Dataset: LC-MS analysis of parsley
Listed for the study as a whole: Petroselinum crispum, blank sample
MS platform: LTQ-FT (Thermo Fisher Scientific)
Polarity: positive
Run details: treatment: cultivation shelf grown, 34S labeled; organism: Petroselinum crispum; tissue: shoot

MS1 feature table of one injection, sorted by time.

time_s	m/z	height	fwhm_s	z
2845	271.060	1.0e5	5	-
2845	1083.263	8.1e4	15	1
2845	693.277	4.4e4	18	1
2846	552.933	5.5e4	5	-
2848	522.224	9.7e4	12	1
2848	681.167	8.4e4	12	1
2849	691.141	7.1e4	12	-
2849	789.871	4.6e4	10	-
2849	691.123	4.6e4	5	-
2852	321.082	5.0e4	7	-
2853	552.927	9.6e4	17	-
2853	452.119	5.6e4	13	-
2855	954.478	1.3e5	8	1
2855	807.315	8.1e4	9	1
2855	130.234	5.1e4	11	-
2856	614.337	1.3e5	5	-
2856	502.641	7.9e4	9	-
2856	514.286	5.3e4	8	-
2858	691.158	9.3e4	13	-
2858	652.112	5.1e4	7	-
2860	1302.225	1.1e5	42	1
2863	691.129	1.3e5	12	-
2863	789.857	7.9e4	15	-
2863	1382.206	7.1e4	13	-
2863	1105.781	6.8e4	13	-
2863	921.494	5.1e4	15	-
2863	460.758	4.4e4	24	-
2865	691.144	1.4e5	26	-
2865	962.244	1.3e5	101	-
2865	552.913	1.2e5	18	-
2865	650.957	1.0e5	7	1
2865	651.350	9.3e4	8	1
2865	460.766	4.2e4	18	-
2866	519.114	1.0e5	26	1
2866	651.099	8.6e4	21	1
2866	651.089	8.6e4	15	1
2866	651.222	6.4e4	21	1
2866	651.079	5.9e4	26	1
2866	394.934	5.7e4	12	-
2866	651.233	5.6e4	24	-
2866	648.026	5.2e4	21	-
2866	641.275	5.0e4	18	-
2866	661.361	4.6e4	16	-
2866	615.793	4.6e4	93	-
2866	651.248	4.4e4	27	1
2866	651.053	4.3e4	26	1
2866	661.342	4.2e4	13	-
2866	661.382	4.2e4	8	-
2866	1122.605	4.1e4	20	-
2866	368.606	3.9e4	8	-
2866	641.236	3.9e4	10	-
2866	425.314	3.7e4	21	-
2866	650.987	3.7e4	10	3
2868	130.234	1.3e5	30	-
2868	747.088	9.9e4	96	-
2868	1127.634	9.7e4	28	-
2868	518.464	8.8e4	37	-
2868	130.435	4.4e4	21	-
2868	840.144	4.3e4	27	-
2868	480.813	4.1e4	29	-
2868	516.232	4.1e4	39	-
2870	517.717	1.4e5	97	-
2870	1120.611	1.2e5	40	-
2870	614.741	1.2e5	96	-
2870	502.663	1.1e5	7	-
2870	560.322	1.1e5	94	-
2870	673.221	9.8e4	98	-
2870	748.643	9.1e4	94	-
2870	789.878	8.9e4	26	-
2870	481.134	8.9e4	96	-
2870	847.068	8.2e4	96	-
2870	1122.360	8.1e4	41	-
2870	563.834	7.7e4	37	-
2870	1125.871	7.6e4	38	-
2870	839.163	7.4e4	94	-
2870	1382.244	7.3e4	29	-
2870	518.838	6.9e4	97	-
2870	610.567	6.7e4	93	-
2870	921.518	6.2e4	28	-
2870	845.077	6.0e4	54	-
2870	518.090	5.9e4	98	-
2870	654.312	5.6e4	26	-
2870	481.779	5.5e4	44	-
2870	460.772	5.4e4	15	-
2870	483.723	5.4e4	97	-
2870	394.952	5.3e4	25	-
2870	479.851	5.1e4	59	-
2870	368.622	4.9e4	8	-
2870	480.492	4.7e4	37	-
2870	841.126	4.7e4	53	-
2870	560.758	4.4e4	94	-
2870	561.634	4.1e4	41	-
2870	425.332	4.0e4	15	-
2871	519.212	1.4e5	97	1
2871	750.205	1.2e5	94	-
2871	516.973	1.2e5	97	-
2871	1124.112	1.1e5	41	-
2871	650.959	1.0e5	21	-
2871	677.023	9.6e4	94	-
2871	675.751	9.5e4	94	-
2871	651.346	9.3e4	23	-
2871	613.692	6.6e4	97	-
2871	519.587	6.1e4	31	2
2871	651.216	6.0e4	27	1
2871	1353.995	5.2e4	45	-
2871	674.483	4.3e4	94	-
2871	651.028	4.1e4	23	-
2871	517.345	4.1e4	61	-
2871	1118.870	3.9e4	26	-
2871	651.263	3.8e4	21	1
2871	745.542	3.7e4	33	-
2873	552.933	1.4e5	12	-
2873	562.073	1.1e5	97	-
2873	561.196	1.0e5	100	-
2873	502.667	8.9e4	8	-
2873	789.895	8.9e4	8	-
2873	846.072	6.8e4	96	-
2873	520.715	5.7e4	38	-
2873	1343.880	5.6e4	24	-
2873	751.772	5.5e4	42	-
2873	652.192	5.4e4	12	-
2873	483.073	5.4e4	93	-
2873	559.451	5.3e4	58	-
2873	482.101	5.1e4	59	-
2873	1348.917	5.0e4	33	-
2873	614.384	4.9e4	13	-
2873	651.038	4.6e4	27	-
2873	651.258	4.4e4	21	1
2873	651.048	4.2e4	24	-
2873	552.943	4.2e4	21	-
2873	562.512	4.2e4	49	-
2873	520.338	4.1e4	54	-
2875	612.646	1.1e5	96	-
2875	959.677	1.0e5	97	-
2875	502.656	9.8e4	20	-
2875	1105.811	6.9e4	30	-
2875	394.947	5.7e4	29	-
2875	966.120	5.3e4	41	-
2875	425.327	5.0e4	29	-
2875	368.617	4.0e4	34	-
2878	502.646	8.3e4	30	-
2878	523.349	5.7e4	9	-
2879	368.611	4.6e4	29	-
2881	552.899	1.4e5	15	-
2881	502.636	9.6e4	17	-
2881	789.846	8.1e4	19	-
2881	598.194	7.9e4	18	-
2881	394.930	5.7e4	20	-
2881	368.605	4.9e4	7	-
2881	425.309	4.3e4	15	-
2881	1302.139	3.9e4	21	-
2882	691.118	1.3e5	16	-
2882	463.124	8.6e4	13	-
2887	523.349	5.6e4	14	1
2887	541.229	3.9e4	15	-
2890	614.319	1.0e5	13	-
2890	552.888	9.5e4	16	-
2890	691.104	9.0e4	7	-
2890	502.627	5.9e4	9	-
2890	565.156	4.6e4	21	-
2891	535.109	3.7e4	13	-
2894	434.181	6.3e4	12	-
2894	745.095	3.6e4	14	-
2895	614.348	9.9e4	12	-
2895	502.651	6.4e4	16	-
2895	652.120	6.1e4	11	-
2897	642.220	1.4e5	22	-
2897	721.199	5.1e4	18	-
2897	1105.800	4.4e4	11	-
2897	921.504	3.7e4	15	-
2898	789.865	5.6e4	19	-
2899	682.125	6.8e4	33	-
2899	1382.215	5.1e4	13	-
2901	552.890	6.7e4	9	-
2901	599.197	6.0e4	24	-
2901	691.103	5.5e4	9	-
2901	502.630	4.4e4	17	-
2902	434.181	6.9e4	20	1
2902	651.116	6.3e4	17	-
2902	643.223	5.1e4	20	-
2903	417.176	3.7e4	14	-
2904	552.898	1.1e5	8	-
2904	136.237	3.7e4	9	-
2906	1143.286	9.0e4	12	1
2908	552.905	1.1e5	20	-
2911	789.883	5.9e4	11	-
2915	614.361	7.7e4	13	-
2915	598.195	6.1e4	11	-
2915	691.156	5.8e4	7	-
2915	1105.807	5.0e4	10	-
2915	430.142	4.9e4	5	-
2915	136.237	4.9e4	11	-
2916	612.245	1.1e5	29	1
2916	614.353	1.1e5	11	-
2916	447.168	6.0e4	10	-
2921	467.096	1.0e5	21	1
2921	681.375	4.4e4	16	-
2921	680.952	4.0e4	18	1
2922	136.237	6.8e4	15	-
2922	683.127	4.9e4	32	-
